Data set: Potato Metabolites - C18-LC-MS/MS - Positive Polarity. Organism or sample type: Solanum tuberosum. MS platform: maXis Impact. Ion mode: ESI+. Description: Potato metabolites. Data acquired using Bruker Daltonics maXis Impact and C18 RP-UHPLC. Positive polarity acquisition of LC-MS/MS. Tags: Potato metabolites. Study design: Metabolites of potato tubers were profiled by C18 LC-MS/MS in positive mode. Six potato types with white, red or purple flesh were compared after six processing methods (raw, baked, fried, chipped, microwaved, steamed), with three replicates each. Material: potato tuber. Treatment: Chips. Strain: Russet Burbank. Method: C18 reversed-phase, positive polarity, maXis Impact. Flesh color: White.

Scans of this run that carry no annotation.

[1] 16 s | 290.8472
[257.2237,9],[214.8538,8],[213.0855,9],[208.9716,26],[206.8869,22],[200.0023,9]
[191.9418,17],[183.9853,9],[159.0875,9],[149.0708,8],[139.0838,7],[132.8913,8]
[132.1291,10],[124.9233,17],[122.9249,100],[118.0900,9],[113.0056,8],[95.0637,11]

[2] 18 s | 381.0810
[381.0783,100],[379.1680,43],[362.1690,28],[361.1595,25],[273.1331,12],[271.1302,28]
[253.1146,24],[216.0852,16],[203.0562,23],[202.1107,13],[201.0205,18],[199.1061,20]
[198.1098,14],[181.1066,14],[138.0598,17],[114.1012,13],[109.0715,25],[108.0600,12]

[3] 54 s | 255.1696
[255.1669,62],[237.1249,64],[199.1081,62],[179.1158,90],[177.1011,43],[167.0791,44]
[165.1387,100],[165.1025,54],[163.0864,58],[144.0694,46],[135.0918,55],[133.0767,49]
[126.0553,46],[123.0922,42],[121.0756,79],[109.0752,83],[106.0629,43],[98.0589,49]

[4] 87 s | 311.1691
[309.1457,100],[293.1466,20],[279.1297,20],[260.1131,30],[250.1282,26],[249.1208,64]
[205.0960,25],[201.1048,25],[192.1020,51],[189.1034,24],[173.0710,26],[164.1061,27]
[163.0876,31],[162.0879,23],[161.1050,32],[150.0903,20],[148.0713,19],[147.0927,31]

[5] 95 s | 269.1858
[269.1833,75],[267.1339,83],[253.1186,54],[199.1060,75],[193.0968,43],[192.1027,54]
[189.0998,49],[181.0961,46],[177.1010,46],[163.0864,100],[162.0858,62],[160.0990,44]
[159.0889,44],[146.0591,43],[145.0723,47],[135.0906,69],[121.0752,79],[109.0772,91]

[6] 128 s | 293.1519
[293.1501,100],[275.1467,34],[275.1024,35],[218.1264,62],[217.0992,38],[215.1227,41]
[209.1278,38],[203.1236,56],[173.0984,39],[165.1006,40],[163.1247,66],[162.1188,33]
[155.0803,38],[149.1052,44],[145.0747,45],[121.0665,89],[119.0615,40],[110.0626,40]

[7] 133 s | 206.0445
[189.1001,9],[171.0917,8],[164.1063,5],[162.0831,4],[161.0707,10],[159.0905,15]
[156.0676,4],[148.0945,5],[147.0884,19],[146.0832,100],[145.0755,36],[144.0670,5]
[135.0921,5],[133.0759,8],[131.0605,11],[120.0444,5],[118.0636,8],[108.0418,5]

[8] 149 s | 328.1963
[328.1944,52],[326.1647,15],[269.1494,61],[251.1401,40],[238.1678,34],[233.1317,17]
[221.1321,20],[215.1185,18],[203.1274,15],[192.1206,24],[191.1171,100],[179.1182,74]
[178.1080,23],[163.1174,19],[162.1143,32],[161.1098,28],[147.0893,21],[135.0924,16]

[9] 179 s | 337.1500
[335.1594,68],[321.1491,70],[319.1291,62],[249.1196,53],[233.0928,74],[223.1410,53]
[214.0948,58],[195.1145,56],[188.1005,57],[180.0644,66],[178.1167,53],[175.0867,60]
[167.0772,54],[166.0955,91],[163.0916,64],[147.0919,55],[134.0974,100],[121.0773,53]

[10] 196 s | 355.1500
[355.1500,100],[353.1695,55],[338.1572,19],[337.1365,33],[307.1308,18],[277.1174,24]
[269.1117,19],[251.1019,39],[233.0926,56],[226.1326,37],[225.1217,18],[215.0804,26]
[207.1122,21],[205.0977,21],[191.0812,84],[177.0666,25],[173.0716,30],[159.0563,26]

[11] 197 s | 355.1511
[355.1507,100],[353.1719,64],[336.1451,35],[325.1774,26],[277.1194,33],[269.1089,23]
[251.1044,38],[233.0899,33],[226.1311,48],[221.0952,27],[220.0983,23],[207.1117,75]
[205.0937,30],[191.0827,39],[182.0843,26],[177.0656,34],[146.0630,28],[127.0414,25]

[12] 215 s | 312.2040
[293.1375,20],[277.1727,18],[253.1582,39],[246.1244,21],[235.1420,24],[218.1310,30]
[207.1125,27],[187.1225,20],[181.0981,28],[180.0888,33],[179.1177,26],[177.1407,30]
[175.1204,27],[163.1230,100],[161.1052,22],[145.0760,35],[133.0748,27],[109.0768,20]
